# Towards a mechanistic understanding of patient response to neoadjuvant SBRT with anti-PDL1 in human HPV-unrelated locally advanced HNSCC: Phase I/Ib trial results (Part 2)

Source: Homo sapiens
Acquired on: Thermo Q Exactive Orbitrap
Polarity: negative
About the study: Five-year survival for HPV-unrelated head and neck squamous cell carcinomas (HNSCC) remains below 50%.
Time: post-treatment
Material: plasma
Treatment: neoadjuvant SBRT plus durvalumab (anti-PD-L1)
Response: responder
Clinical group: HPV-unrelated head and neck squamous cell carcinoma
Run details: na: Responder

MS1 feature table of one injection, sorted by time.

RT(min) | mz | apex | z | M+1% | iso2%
1.21 | 232.059 | 2.1e4 | - | - | -
1.21 | 137.891 | 2.1e4 | - | - | -
1.21 | 273.053 | 1.9e4 | - | - | -
1.21 | 205.086 | 1.9e4 | - | - | -
1.21 | 309.021 | 1.9e4 | - | - | -
1.21 | 135.019 | 1.6e4 | - | - | -
1.21 | 387.037 | 1.6e4 | - | - | -
1.21 | 333.065 | 1.5e4 | - | - | -
1.21 | 118.898 | 1.3e4 | - | - | -
1.21 | 240.910 | 1.2e4 | - | - | -
1.21 | 180.939 | 1.2e4 | - | - | -
1.21 | 230.118 | 1.0e4 | - | - | -
1.21 | 149.060 | 8.3e3 | - | - | -
1.21 | 241.084 | 8.3e3 | - | - | -
1.21 | 154.946 | 8.1e3 | - | - | -
1.21 | 297.072 | 7.7e3 | - | - | -
1.21 | 465.070 | 6.2e3 | - | - | -
1.21 | 119.060 | 6.1e3 | - | - | -
1.22 | 281.103 | 2.3e5 | - | - | -
1.22 | 117.044 | 3.1e4 | - | - | -
1.22 | 99.007 | 1.7e4 | - | - | -
1.22 | 333.074 | 8.5e3 | - | - | -
1.22 | 311.018 | 8.3e3 | - | - | -
1.22 | 293.056 | 8.3e3 | - | - | -
1.22 | 238.833 | 6.6e3 | - | - | -
1.23 | 359.042 | 1.1e4 | - | - | -
1.23 | 295.118 | 9.4e3 | - | - | -
1.24 | 222.089 | 2.0e4 | - | - | -
1.24 | 509.149 | 7.7e3 | - | - | -
1.24 | 331.085 | 7.6e3 | - | - | -
1.24 | 338.020 | 1.2e4 | - | - | -
1.25 | 303.072 | 2.1e4 | - | - | -
1.25 | 285.097 | 1.6e4 | - | - | -
1.25 | 493.184 | 1.6e4 | - | - | -
1.25 | 335.022 | 1.3e4 | - | - | -
1.25 | 315.038 | 1.1e4 | - | - | -
1.25 | 337.022 | 1.0e4 | - | - | -
1.25 | 161.096 | 1.0e4 | - | - | -
1.25 | 449.106 | 8.3e3 | - | - | -
1.25 | 117.019 | 8.0e3 | - | - | -
1.25 | 168.988 | 7.5e3 | - | - | -
1.25 | 201.076 | 6.6e3 | - | - | -
1.25 | 294.030 | 6.0e3 | - | - | -
1.26 | 236.100 | 1.5e5 | 1 | 7 | -
1.26 | 282.106 | 3.2e4 | - | - | -
1.26 | 147.117 | 2.1e4 | - | - | -
1.26 | 179.107 | 1.9e4 | - | - | -
1.26 | 193.114 | 1.7e4 | - | - | -
1.26 | 320.053 | 1.7e4 | - | - | -
1.26 | 192.928 | 1.3e4 | - | - | -
1.26 | 224.100 | 1.0e4 | - | - | -
1.26 | 199.097 | 7.7e3 | - | - | -
1.26 | 357.004 | 7.7e3 | - | - | -
1.26 | 138.889 | 7.0e3 | - | - | -
1.27 | 98.011 | 9.4e3 | - | - | -
1.28 | 153.867 | 5.6e3 | - | - | -
1.28 | 112.003 | 1.6e4 | - | - | -
1.28 | 108.027 | 7.1e3 | - | - | -
1.28 | 180.040 | 7.0e3 | - | - | -
1.29 | 123.019 | 3.3e4 | - | - | -
1.29 | 126.018 | 1.3e4 | - | - | -
1.30 | 135.893 | 7.1e4 | - | - | -
1.30 | 165.074 | 3.5e4 | - | - | -
1.30 | 174.889 | 3.1e4 | - | - | -
1.30 | 216.853 | 1.1e4 | - | - | -
1.30 | 142.025 | 1.1e4 | - | - | -
1.30 | 191.057 | 8.8e3 | - | - | -
1.30 | 106.014 | 8.3e3 | - | - | -
1.30 | 130.086 | 8.1e3 | - | - | -
1.30 | 294.030 | 8.0e3 | - | - | -
1.30 | 260.941 | 7.6e3 | - | - | -
1.30 | 151.061 | 7.5e3 | - | - | -
1.30 | 377.005 | 6.9e3 | - | - | -
1.30 | 412.133 | 6.8e3 | - | - | -
1.30 | 108.055 | 6.5e3 | - | - | -
1.30 | 108.044 | 6.0e3 | - | - | -
1.30 | 171.955 | 5.8e3 | - | - | -
1.31 | 299.802 | 2.3e4 | - | - | -
1.31 | 172.957 | 2.2e4 | - | - | -
1.31 | 192.928 | 1.6e4 | - | - | -
1.31 | 194.056 | 8.5e3 | - | - | -
1.31 | 439.197 | 7.7e3 | - | - | -
1.31 | 156.920 | 7.1e3 | - | - | -
1.31 | 130.050 | 8.6e3 | - | - | -
1.31 | 141.066 | 6.4e3 | - | - | -
1.31 | 96.027 | 5.9e3 | - | - | -
1.31 | 167.045 | 5.9e3 | - | - | -
1.31 | 101.974 | 5.5e3 | - | - | -
1.33 | 118.925 | 2.9e4 | - | - | -
1.33 | 131.035 | 1.4e4 | - | - | -
1.33 | 238.834 | 6.8e3 | - | - | -
1.34 | 83.049 | 2.0e5 | 1 | 5 | -
1.34 | 91.029 | 1.7e5 | - | - | -
1.34 | 145.049 | 6.1e4 | - | - | -
1.34 | 164.894 | 3.5e4 | - | - | -
1.34 | 167.031 | 3.0e4 | - | - | -
1.34 | 333.050 | 2.2e4 | - | - | -
1.34 | 81.033 | 2.0e4 | - | - | -
1.34 | 225.074 | 1.3e4 | - | - | -
1.34 | 180.066 | 8.9e3 | - | - | -
1.34 | 201.076 | 8.5e3 | - | - | -
1.34 | 97.028 | 7.1e3 | - | - | -
1.34 | 303.017 | 6.7e3 | - | - | -
1.34 | 347.066 | 6.2e3 | - | - | -
1.35 | 271.080 | 1.0e5 | 1 | 10 | -
1.35 | 162.892 | 8.6e4 | - | - | -
1.35 | 261.051 | 2.0e4 | - | - | -
1.35 | 259.050 | 8.6e3 | - | - | -
1.35 | 190.050 | 7.9e3 | - | - | -
1.35 | 136.039 | 7.0e3 | - | - | -
1.35 | 189.006 | 6.8e3 | - | - | -
1.35 | 208.939 | 6.2e3 | - | - | -
1.35 | 159.939 | 6.2e3 | - | - | -
1.35 | 96.976 | 5.8e3 | - | - | -
1.36 | 287.045 | 2.3e4 | - | - | -
1.36 | 147.044 | 1.6e4 | - | - | -
1.36 | 118.013 | 7.2e3 | - | - | -
1.36 | 178.050 | 2.0e4 | - | - | -
1.39 | 237.113 | 6.1e3 | - | - | -
1.40 | 183.102 | 6.0e3 | - | - | -
1.40 | 290.945 | 5.2e3 | - | - | -
1.41 | 91.029 | 1.4e5 | - | - | -
1.42 | 158.938 | 4.8e3 | - | - | -
1.42 | 79.016 | 4.8e3 | - | - | -
1.45 | 88.987 | 4.9e4 | - | - | -
1.45 | 115.002 | 4.9e3 | - | - | -
1.46 | 181.991 | 1.1e4 | - | - | -
1.46 | 116.948 | 5.8e3 | - | - | -
1.46 | 144.040 | 5.5e3 | - | - | -
1.46 | 151.025 | 5.3e3 | - | - | -
1.46 | 264.836 | 5.2e3 | - | - | -
1.46 | 347.003 | 1.4e4 | - | - | -
1.46 | 203.947 | 6.9e3 | - | - | -
1.46 | 222.884 | 6.4e3 | - | - | -
1.46 | 260.941 | 6.2e3 | - | - | -
1.46 | 109.014 | 5.6e3 | - | - | -
1.46 | 140.070 | 5.5e3 | - | - | -
1.46 | 205.072 | 5.0e3 | - | - | -
1.47 | 161.893 | 3.4e4 | - | - | -
1.47 | 120.953 | 6.5e3 | - | - | -
1.47 | 171.955 | 5.6e3 | - | - | -
1.47 | 173.117 | 5.5e3 | - | - | -
1.47 | 308.956 | 5.3e3 | - | - | -
1.47 | 213.185 | 5.2e3 | - | - | -
1.47 | 76.011 | 4.6e3 | - | - | -
1.50 | 325.818 | 6.4e3 | - | - | -
1.50 | 206.980 | 5.6e3 | - | - | -
1.50 | 296.953 | 5.6e3 | - | - | -
1.50 | 151.014 | 5.3e3 | - | - | -
1.51 | 159.030 | 7.2e3 | - | - | -
1.53 | 201.112 | 3.8e4 | - | - | -
1.54 | 343.025 | 9.6e3 | - | - | -
1.54 | 232.998 | 6.1e3 | - | - | -
1.55 | 132.029 | 1.5e4 | - | - | -
1.55 | 104.010 | 9.1e3 | - | - | -
1.55 | 159.040 | 8.0e3 | - | - | -
1.55 | 153.867 | 7.0e3 | - | - | -
1.55 | 117.044 | 6.9e3 | - | - | -
1.55 | 86.006 | 5.9e3 | - | - | -
1.55 | 153.018 | 5.7e3 | - | - | -
1.55 | 146.996 | 4.7e3 | - | - | -
1.55 | 136.890 | 1.9e5 | - | - | -
1.55 | 91.029 | 1.6e5 | - | - | -
1.55 | 197.807 | 5.7e4 | - | - | -
1.55 | 88.002 | 5.2e4 | - | - | -
1.55 | 195.810 | 5.1e4 | - | - | -
1.55 | 140.985 | 4.7e4 | - | - | -
1.55 | 183.926 | 4.0e4 | - | - | -
1.55 | 103.002 | 3.2e4 | - | - | -
1.55 | 199.804 | 2.5e4 | - | - | -
1.55 | 224.938 | 2.5e4 | - | - | -
1.55 | 255.822 | 2.0e4 | - | - | -
1.55 | 257.819 | 1.9e4 | - | - | -
1.55 | 150.888 | 1.9e4 | - | - | -
1.55 | 145.051 | 1.7e4 | - | - | -
1.55 | 192.927 | 1.5e4 | - | - | -
1.55 | 200.880 | 1.2e4 | - | - | -
1.55 | 131.035 | 1.2e4 | - | - | -
1.55 | 140.034 | 1.1e4 | - | - | -
1.55 | 93.027 | 1.0e4 | - | - | -
1.55 | 290.934 | 8.9e3 | - | - | -
1.55 | 106.013 | 8.8e3 | - | - | -
1.55 | 154.897 | 8.7e3 | - | - | -
1.55 | 163.839 | 8.6e3 | - | - | -
1.55 | 165.836 | 7.9e3 | - | - | -
1.55 | 313.075 | 7.6e3 | - | - | -
1.55 | 94.970 | 7.5e3 | - | - | -
1.55 | 144.040 | 7.4e3 | - | - | -
1.55 | 194.056 | 7.2e3 | - | - | -
1.55 | 238.954 | 7.0e3 | - | - | -
1.55 | 131.983 | 6.5e3 | - | - | -
1.55 | 87.027 | 6.5e3 | - | - | -
1.55 | 177.844 | 5.8e3 | - | - | -
1.55 | 153.066 | 5.6e3 | - | - | -
1.55 | 201.801 | 5.2e3 | - | - | -
1.55 | 187.987 | 5.1e3 | - | - | -
1.55 | 109.998 | 5.1e3 | - | - | -
1.55 | 150.001 | 4.8e3 | - | - | -
1.55 | 139.075 | 4.7e3 | - | - | -
1.55 | 177.041 | 4.7e3 | - | - | -
